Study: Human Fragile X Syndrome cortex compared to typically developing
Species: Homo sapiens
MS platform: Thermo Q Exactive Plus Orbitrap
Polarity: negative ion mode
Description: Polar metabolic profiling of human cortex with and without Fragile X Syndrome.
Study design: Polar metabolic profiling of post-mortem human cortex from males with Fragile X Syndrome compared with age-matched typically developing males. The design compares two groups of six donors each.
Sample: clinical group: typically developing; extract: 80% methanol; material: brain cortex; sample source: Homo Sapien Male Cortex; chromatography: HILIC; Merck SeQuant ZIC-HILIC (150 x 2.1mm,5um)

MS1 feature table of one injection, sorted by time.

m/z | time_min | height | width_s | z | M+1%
83.024 | 0.16 | 2.7e5 | 6 | - | -
118.917 | 0.16 | 6.1e4 | 35 | - | -
143.107 | 0.21 | 2.4e5 | 26 | - | -
132.056 | 0.30 | 4.1e5 | 6 | 1 | 12
145.051 | 0.30 | 3.2e5 | 12 | 1 | 9
130.040 | 0.30 | 2.1e5 | 9 | - | -
171.067 | 0.30 | 2.0e5 | 13 | - | -
131.035 | 0.30 | 2.0e5 | 6 | - | -
157.051 | 0.30 | 1.8e5 | 10 | - | -
92.024 | 0.30 | 1.6e5 | 10 | - | -
133.051 | 0.30 | 1.6e5 | 6 | - | -
82.028 | 0.30 | 1.5e5 | 9 | - | -
136.051 | 0.30 | 1.4e5 | 12 | - | -
150.066 | 0.30 | 1.3e5 | 12 | - | -
186.078 | 0.30 | 1.3e5 | 9 | - | -
121.040 | 0.30 | 1.2e5 | 39 | - | -
122.035 | 0.30 | 1.1e5 | 9 | - | -
107.024 | 0.30 | 1.1e5 | 10 | - | -
124.050 | 0.30 | 1.1e5 | 12 | - | -
162.066 | 0.30 | 9.2e4 | 16 | - | -
175.062 | 0.30 | 8.6e4 | 12 | - | -
198.078 | 0.30 | 8.3e4 | 12 | - | -
149.046 | 0.30 | 7.4e4 | 12 | - | -
138.066 | 0.30 | 7.2e4 | 9 | - | -
172.062 | 0.30 | 7.2e4 | 6 | - | -
95.024 | 0.30 | 6.2e4 | 16 | - | -
99.019 | 0.30 | 6.1e4 | 15 | - | -
146.035 | 0.30 | 6.0e4 | 12 | - | -
160.051 | 0.30 | 5.9e4 | 15 | - | -
177.077 | 0.30 | 5.9e4 | 12 | - | -
213.089 | 0.30 | 5.8e4 | 4 | - | -
165.077 | 0.30 | 5.5e4 | 6 | - | -
210.078 | 0.30 | 5.4e4 | 10 | - | -
183.067 | 0.30 | 5.2e4 | 10 | - | -
202.073 | 0.30 | 5.1e4 | 15 | - | -
225.089 | 0.30 | 4.9e4 | 3 | - | -
161.082 | 0.30 | 4.9e4 | 9 | - | -
152.046 | 0.30 | 4.8e4 | 6 | - | -
187.062 | 0.30 | 4.6e4 | 15 | - | -
190.073 | 0.30 | 4.5e4 | 4 | - | -
133.040 | 0.30 | 4.4e4 | 15 | - | -
111.055 | 0.30 | 4.4e4 | 12 | - | -
200.093 | 0.30 | 4.4e4 | 9 | - | -
119.060 | 0.30 | 4.3e4 | 15 | - | -
158.046 | 0.30 | 4.2e4 | 6 | - | -
174.078 | 0.30 | 4.1e4 | 4 | - | -
130.086 | 0.33 | 2.8e5 | 10 | - | -
121.028 | 0.35 | 2.4e5 | 15 | - | -
109.040 | 0.38 | 3.5e5 | 4 | - | -
150.066 | 0.50 | 4.6e4 | 7 | - | -
121.028 | 0.55 | 2.3e5 | 9 | - | -
143.107 | 0.55 | 2.3e5 | 6 | - | -
131.035 | 0.57 | 8.2e4 | 10 | - | -
143.915 | 0.60 | 7.1e4 | 6 | - | -
143.107 | 0.62 | 2.5e5 | 6 | - | -
121.028 | 0.64 | 2.3e5 | 7 | - | -
132.056 | 0.64 | 2.3e5 | 6 | - | -
130.040 | 0.64 | 1.0e5 | 15 | - | -
198.078 | 0.64 | 4.4e4 | 12 | - | -
88.039 | 0.67 | 1.9e5 | 20 | - | -
131.035 | 0.72 | 1.5e5 | 9 | - | -
148.051 | 0.79 | 9.3e4 | 9 | - | -
130.086 | 0.81 | 3.2e5 | 23 | - | -
145.051 | 0.89 | 1.9e5 | 7 | - | -
91.029 | 0.89 | 1.6e5 | 15 | - | -
131.035 | 0.89 | 1.4e5 | 6 | - | -
121.051 | 0.89 | 1.3e5 | 23 | - | -
118.040 | 0.89 | 1.3e5 | 23 | - | -
157.051 | 0.89 | 1.2e5 | 26 | - | -
105.045 | 0.89 | 1.1e5 | 22 | - | -
150.066 | 0.89 | 9.8e4 | 10 | - | -
186.078 | 0.89 | 9.3e4 | 7 | - | -
136.051 | 0.89 | 8.4e4 | 16 | - | -
147.067 | 0.89 | 5.7e4 | 12 | - | -
162.066 | 0.89 | 5.6e4 | 10 | - | -
175.062 | 0.89 | 5.5e4 | 10 | - | -
107.035 | 0.91 | 4.0e5 | 4 | - | -
90.008 | 0.91 | 2.1e5 | 19 | - | -
121.040 | 0.91 | 1.1e5 | 13 | - | -
92.024 | 0.91 | 1.0e5 | 9 | - | -
177.077 | 0.91 | 4.5e4 | 15 | - | -
149.046 | 0.91 | 4.4e4 | 9 | - | -
138.066 | 0.91 | 4.2e4 | 12 | - | -
165.077 | 0.91 | 4.2e4 | 10 | - | -
110.999 | 0.94 | 6.0e4 | 86 | - | -
131.035 | 0.96 | 6.7e4 | 4 | - | -
116.927 | 1.03 | 1.9e5 | 16 | - | -
112.984 | 1.06 | 9.8e4 | 12 | - | -
130.086 | 1.13 | 3.2e5 | 23 | - | -
109.039 | 1.20 | 2.5e5 | 7 | 1 | 5
143.107 | 1.20 | 2.3e5 | 25 | - | -
110.035 | 1.20 | 6.1e4 | 12 | - | -
172.062 | 1.20 | 4.6e4 | 6 | - | -
83.024 | 1.23 | 2.6e5 | 19 | - | -
131.035 | 1.23 | 1.3e5 | 12 | - | -
130.040 | 1.23 | 1.2e5 | 22 | - | -
118.040 | 1.23 | 1.1e5 | 22 | - | -
133.051 | 1.23 | 9.9e4 | 7 | - | -
122.035 | 1.23 | 7.4e4 | 7 | - | -
147.067 | 1.23 | 6.7e4 | 15 | - | -
